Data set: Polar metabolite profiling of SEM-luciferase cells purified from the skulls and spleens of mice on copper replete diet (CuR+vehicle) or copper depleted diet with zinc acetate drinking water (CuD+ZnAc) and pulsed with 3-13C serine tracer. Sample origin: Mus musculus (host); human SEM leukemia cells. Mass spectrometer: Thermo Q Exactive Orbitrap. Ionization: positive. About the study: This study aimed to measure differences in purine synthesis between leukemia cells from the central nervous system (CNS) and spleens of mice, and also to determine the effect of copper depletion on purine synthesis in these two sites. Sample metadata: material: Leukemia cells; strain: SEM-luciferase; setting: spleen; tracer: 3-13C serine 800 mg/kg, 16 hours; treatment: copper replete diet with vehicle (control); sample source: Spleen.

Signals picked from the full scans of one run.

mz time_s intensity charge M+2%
348.706 123 1.5e6 2 -
266.165 123 1.4e6 - -
474.262 123 1.4e6 - -
585.324 123 1.0e6 - -
526.344 123 8.9e5 - -
360.164 123 8.2e5 - -
443.748 123 7.1e5 - -
390.713 123 6.6e5 - -
460.243 123 5.6e5 - -
346.690 123 5.0e5 - -
75.099 123 4.5e5 - -
315.110 123 4.3e5 - -
308.267 125 1.4e6 - -
335.208 125 9.3e5 - -
504.307 125 7.1e5 - -
545.303 125 6.8e5 - -
208.167 125 6.1e5 - -
163.147 125 4.9e5 - -
402.242 125 4.6e5 - -
452.251 126 1.0e6 - -
163.075 126 8.5e5 - -
622.329 126 5.5e5 - -
198.184 127 1.1e6 - -
546.319 127 6.9e5 - -
180.174 127 6.6e5 - -
290.242 127 6.1e5 - -
636.382 127 5.9e5 - -
276.186 127 4.7e5 - -
542.302 127 4.6e5 - -
123.080 127 4.5e5 - -
649.431 127 3.4e5 - -
230.170 128 1.4e6 - -
214.178 128 1.4e6 - -
309.215 128 1.0e6 - -
548.329 128 8.5e5 - -
245.180 128 8.2e5 - -
498.315 128 7.4e5 - -
209.151 128 7.4e5 - -
578.304 128 6.2e5 - -
295.200 128 5.8e5 - -
619.129 128 5.7e5 - -
382.224 128 4.5e5 - -
613.319 128 3.6e5 - -
237.165 129 8.2e5 - -
415.231 129 7.8e5 - -
253.094 129 6.6e5 - -
242.170 129 6.0e5 - -
275.223 129 6.0e5 - -
396.289 129 5.7e5 - -
296.231 129 4.4e5 - -
240.227 129 4.3e5 - -
328.096 129 3.4e5 - -
216.193 130 9.5e5 - -
411.200 130 8.6e5 - -
490.256 130 8.5e5 - -
460.285 130 8.1e5 - -
163.132 130 7.7e5 - -
348.048 130 7.4e5 - -
534.278 130 7.2e5 - -
455.222 130 6.7e5 - -
192.137 130 6.6e5 - -
310.210 130 6.4e5 - -
216.156 130 5.1e5 - -
459.254 130 4.6e5 - -
864.594 130 3.5e5 - -
847.222 131 1.6e6 1 -
500.276 131 1.6e6 1 -
402.211 131 1.5e6 - -
456.254 131 1.4e6 - -
198.148 131 1.3e6 - -
446.234 131 1.1e6 - -
372.240 131 1.1e6 - -
386.270 131 1.1e6 - -
179.061 131 1.0e6 - -
384.255 131 9.8e5 - -
416.263 131 7.7e5 - -
220.085 131 6.2e5 - -
127.012 131 6.1e5 - -
430.239 131 6.0e5 - -
224.025 131 4.3e5 - -
839.604 131 3.7e5 - -
360.257 133 1.4e6 - -
384.203 133 1.4e6 - -
222.028 133 1.3e6 - -
231.166 133 1.2e6 - -
453.317 133 1.1e6 - -
367.177 133 8.6e5 - -
412.232 133 8.2e5 - -
358.242 133 7.4e5 - -
265.157 133 6.6e5 - -
258.162 133 5.6e5 - -
136.086 134 4.2e5 - -
368.209 134 4.2e5 - -
791.508 134 3.6e5 - -
666.234 135 1.3e6 1 -
328.219 135 1.1e6 - -
193.143 135 7.3e5 - -
842.606 135 6.8e5 - -
308.941 135 3.5e5 - -
184.169 135 3.2e5 - -
73.076 136 1.4e6 - -
431.011 136 1.0e6 - -
120.080 136 9.0e5 - -
146.117 136 8.6e5 - -
209.052 136 7.1e5 - -
256.085 136 6.6e5 - -
287.223 136 5.3e5 - -
156.138 136 5.2e5 - -
166.041 136 4.4e5 - -
798.599 136 3.5e5 - -
788.512 136 3.4e5 - -
841.595 136 3.3e5 - -
716.489 136 3.1e5 - -
332.229 137 1.5e6 - -
137.082 137 8.1e5 - -
164.073 137 7.9e5 - -
154.097 137 5.9e5 - -
219.109 137 5.6e5 - -
829.523 138 3.2e5 - -
247.220 138 3.0e5 - -
136.075 139 4.0e5 - -
193.001 139 3.3e5 - -
184.132 139 3.2e5 - -
304.288 139 3.0e5 - -
179.069 139 2.5e5 - -
333.232 141 3.7e5 - -
192.137 141 3.0e5 - -
284.197 142 1.6e6 - -
252.072 142 9.9e5 - -
314.169 142 8.4e5 - -
177.111 142 6.3e5 - -
174.148 142 5.9e5 - -
208.014 142 5.8e5 - -
202.085 142 5.6e5 - -
274.266 142 5.6e5 - -
718.504 142 3.8e5 - -
135.101 142 3.6e5 - -
795.540 142 2.8e5 - -
212.147 143 1.0e6 - -
300.278 143 7.4e5 - -
274.193 143 4.6e5 - -
797.555 143 3.1e5 - -
282.269 143 3.1e5 - -
159.112 143 2.7e5 - -
240.074 144 5.8e5 - -
217.101 144 5.6e5 - -
286.191 144 4.4e5 - -
156.080 144 4.1e5 - -
811.636 144 4.0e5 - -
725.524 145 2.7e5 - -
184.180 146 3.2e5 - -
97.076 148 4.0e5 - -
570.423 148 3.2e5 - -
280.166 148 2.9e5 - -
121.075 149 8.3e5 - -
475.044 149 7.0e5 - -
366.056 149 4.3e5 - -
844.623 149 4.2e5 - -
694.890 149 3.9e5 - -
75.055 149 3.7e5 - -
514.898 149 3.7e5 - -
470.266 149 3.4e5 - -
243.128 149 3.3e5 - -
90.091 149 3.1e5 - -
400.283 149 3.0e5 - -
246.236 150 9.3e5 - -
149.070 150 6.9e5 - -
285.219 150 4.4e5 - -
146.980 150 3.8e5 - -
163.075 150 3.4e5 - -
284.924 150 3.4e5 - -
474.261 150 3.2e5 - -
416.998 151 1.6e6 1 -
170.117 151 8.4e5 - -
182.091 151 7.4e5 - -
125.070 151 5.0e5 - -
133.085 151 4.7e5 - -
432.362 151 4.0e5 - -
188.127 151 3.9e5 - -
443.279 151 3.4e5 - -
328.095 151 2.5e5 - -
104.070 152 6.5e5 - -
219.092 152 4.5e5 - -
142.122 152 3.7e5 - -
124.075 152 3.5e5 - -
192.068 152 3.2e5 - -
829.523 152 3.0e5 - -
152.070 152 3.0e5 - -
297.123 152 2.6e5 - -
103.131 152 2.5e5 - -
168.122 153 1.3e6 - -
253.122 153 8.1e5 - -
89.059 153 5.0e5 - -
747.538 153 4.2e5 - -
218.208 154 1.2e6 - -
298.174 154 5.8e5 - -
716.488 154 3.5e5 - -
173.077 154 3.4e5 - -
196.153 156 7.4e5 - -
126.102 156 5.4e5 - -
